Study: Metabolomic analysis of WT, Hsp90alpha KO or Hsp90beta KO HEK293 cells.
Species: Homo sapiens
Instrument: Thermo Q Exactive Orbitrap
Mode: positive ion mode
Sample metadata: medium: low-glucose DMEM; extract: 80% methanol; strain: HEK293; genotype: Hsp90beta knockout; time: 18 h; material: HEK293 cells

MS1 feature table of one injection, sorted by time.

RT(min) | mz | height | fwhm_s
0.81 | 170.129 | 4.8e4 | 41
0.88 | 132.077 | 3.5e4 | 7
1.01 | 132.077 | 2.8e4 | 35
1.17 | 292.035 | 4.0e4 | 94
1.50 | 104.107 | 2.6e4 | 28
1.55 | 196.865 | 4.6e4 | 80
1.55 | 165.925 | 3.5e4 | 44
1.57 | 214.942 | 3.2e4 | 68
1.61 | 198.862 | 4.3e4 | 83
1.61 | 96.922 | 3.2e4 | 100
1.72 | 103.075 | 5.1e4 | 5
1.72 | 638.336 | 2.9e4 | 12
1.72 | 672.452 | 2.6e4 | 10
1.74 | 405.488 | 3.0e4 | 5
1.76 | 644.421 | 2.2e5 | 11
1.76 | 88.569 | 1.6e5 | 23
1.76 | 630.405 | 1.6e5 | 14
1.76 | 808.583 | 1.6e5 | 11
1.76 | 784.584 | 1.4e5 | 9
1.76 | 614.410 | 1.1e5 | 11
1.76 | 658.436 | 9.2e4 | 13
1.76 | 756.553 | 8.0e4 | 11
1.76 | 610.183 | 7.5e4 | 14
1.76 | 88.445 | 6.5e4 | 16
1.76 | 744.552 | 6.4e4 | 14
1.76 | 674.431 | 6.3e4 | 10
1.76 | 702.462 | 5.8e4 | 11
1.76 | 664.462 | 5.5e4 | 11
1.76 | 536.165 | 5.5e4 | 19
1.76 | 101.095 | 5.4e4 | 9
1.76 | 88.695 | 4.9e4 | 5
1.76 | 445.334 | 3.6e4 | 11
1.76 | 804.551 | 3.3e4 | 10
1.76 | 752.516 | 3.0e4 | 9
1.76 | 794.566 | 2.9e4 | 10
1.76 | 834.597 | 2.7e4 | 9
1.76 | 708.488 | 2.7e4 | 10
1.79 | 572.363 | 2.6e5 | 13
1.79 | 786.600 | 2.5e5 | 14
1.79 | 454.300 | 2.1e5 | 15
